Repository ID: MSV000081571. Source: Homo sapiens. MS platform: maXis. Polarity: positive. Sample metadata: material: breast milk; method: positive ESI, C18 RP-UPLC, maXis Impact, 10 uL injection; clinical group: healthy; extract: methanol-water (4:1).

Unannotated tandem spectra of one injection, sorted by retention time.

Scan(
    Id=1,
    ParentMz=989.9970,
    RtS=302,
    mz_values=[101.0725, 183.1480, 205.1180, 211.1427, 226.1162, 226.1558, 227.1044, 230.1114, 323.1725, 327.1657, 339.2338, 354.1730, 408.2622, 436.2519, 464.2242, 511.2923, 583.3222, 624.3697],
    intensity_values=[27, 52, 24, 78, 100, 25, 30, 18, 41, 23, 19, 40, 24, 18, 25, 22, 19, 19]
)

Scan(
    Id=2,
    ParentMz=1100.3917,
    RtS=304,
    mz_values=[110.0706, 183.1502, 198.1248, 199.1418, 211.1420, 226.1176, 227.1202, 323.1752, 354.1788, 367.2318, 436.2537, 453.2453, 454.2422, 470.2464, 511.2852, 572.3281, 598.3004, 721.4132],
    intensity_values=[17, 42, 26, 20, 30, 100, 19, 24, 26, 16, 25, 20, 15, 20, 14, 14, 14, 13]
)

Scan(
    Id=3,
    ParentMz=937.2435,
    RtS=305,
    mz_values=[110.0723, 169.1332, 183.1459, 197.1251, 198.1238, 211.1433, 226.1189, 245.1357, 309.1529, 323.1804, 339.2068, 339.2421, 340.1628, 511.2797, 624.3709, 661.3712, 812.4363, 905.4937],
    intensity_values=[26, 17, 50, 18, 32, 50, 100, 15, 14, 15, 15, 16, 23, 15, 20, 15, 15, 16]
)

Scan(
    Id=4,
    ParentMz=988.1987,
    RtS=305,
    mz_values=[183.1472, 211.1446, 226.1179, 280.1648, 295.1791, 298.1751, 323.1692, 327.1646, 339.2016, 354.1758, 388.1663, 436.2524, 453.2467, 508.2320, 598.3138, 624.3706, 640.3781, 697.3728],
    intensity_values=[37, 35, 100, 12, 11, 12, 19, 18, 16, 20, 17, 28, 16, 14, 14, 17, 15, 18]
)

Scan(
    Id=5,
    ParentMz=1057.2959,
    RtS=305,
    mz_values=[120.0810, 169.1329, 183.1509, 197.1228, 198.1252, 211.1442, 212.1435, 226.1158, 268.1637, 323.1717, 340.1619, 354.1732, 388.1706, 410.2413, 436.2521, 511.2854, 624.3719, 663.4105],
    intensity_values=[17, 34, 41, 17, 27, 65, 24, 100, 18, 25, 17, 23, 16, 19, 34, 23, 20, 16]
)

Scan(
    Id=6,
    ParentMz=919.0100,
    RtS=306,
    mz_values=[129.1021, 183.1475, 197.1262, 198.1235, 211.1438, 226.1181, 226.1550, 227.1241, 245.1281, 323.1696, 339.2003, 354.1764, 436.2570, 511.2880, 527.3213, 624.3703, 697.3643, 729.4012],
    intensity_values=[17, 45, 14, 14, 42, 100, 18, 17, 19, 29, 13, 13, 13, 13, 13, 20, 14, 13]
)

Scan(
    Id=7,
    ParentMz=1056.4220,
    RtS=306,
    mz_values=[159.0896, 169.0981, 183.1469, 198.1245, 211.1434, 212.1479, 226.1180, 226.1528, 252.1100, 282.1768, 323.1727, 354.1776, 367.2309, 436.2528, 437.2583, 452.2875, 511.2877, 624.3705],
    intensity_values=[17, 17, 54, 31, 58, 21, 100, 18, 19, 23, 36, 28, 17, 32, 22, 18, 34, 18]
)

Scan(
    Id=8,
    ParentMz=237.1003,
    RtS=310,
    mz_values=[98.9829, 131.0034, 148.0993, 165.0104, 167.0453, 183.0696, 184.0785, 194.0831, 198.9314, 201.0755, 215.0652, 216.9758, 219.0928, 237.1020],
    intensity_values=[5, 6, 5, 5, 6, 10, 6, 5, 4, 12, 5, 5, 31, 100]
)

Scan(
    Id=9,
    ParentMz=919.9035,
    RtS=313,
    mz_values=[110.0696, 115.0872, 183.1482, 198.1244, 211.1455, 226.1178, 226.1574, 227.1253, 258.1069, 268.1279, 323.1676, 354.1776, 356.1937, 440.2507, 453.2412, 493.2783, 598.3107, 624.3685],
    intensity_values=[22, 26, 40, 27, 30, 100, 21, 18, 18, 17, 26, 21, 20, 24, 18, 26, 19, 21]
)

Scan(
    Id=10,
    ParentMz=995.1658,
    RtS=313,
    mz_values=[183.1468, 197.1293, 211.1417, 226.1182, 227.1199, 268.1304, 286.1400, 323.1715, 354.1791, 381.2154, 453.2468, 466.2517, 507.2189, 511.2892, 624.3754, 625.3687, 697.3686, 806.4153],
    intensity_values=[45, 19, 33, 100, 17, 24, 35, 71, 21, 18, 22, 17, 19, 17, 25, 22, 19, 17]
)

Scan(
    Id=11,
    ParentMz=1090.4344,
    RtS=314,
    mz_values=[115.0858, 183.1481, 198.1202, 211.1432, 226.1183, 252.1114, 268.1277, 286.1430, 309.1541, 323.1709, 371.2271, 381.2124, 399.2223, 436.2557, 438.3130, 511.2810, 598.3002, 862.4742],
    intensity_values=[20, 26, 18, 36, 100, 18, 46, 30, 18, 27, 19, 43, 26, 26, 17, 22, 25, 31]
)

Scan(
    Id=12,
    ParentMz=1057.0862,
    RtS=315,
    mz_values=[169.1293, 183.1049, 183.1479, 197.1258, 198.1220, 203.1202, 211.1428, 226.1189, 252.1061, 325.1872, 342.1808, 436.2608, 438.3099, 453.2567, 507.2242, 525.3428, 624.3724, 707.7122],
    intensity_values=[25, 18, 29, 23, 18, 22, 38, 100, 21, 17, 16, 22, 19, 18, 20, 16, 29, 16]
)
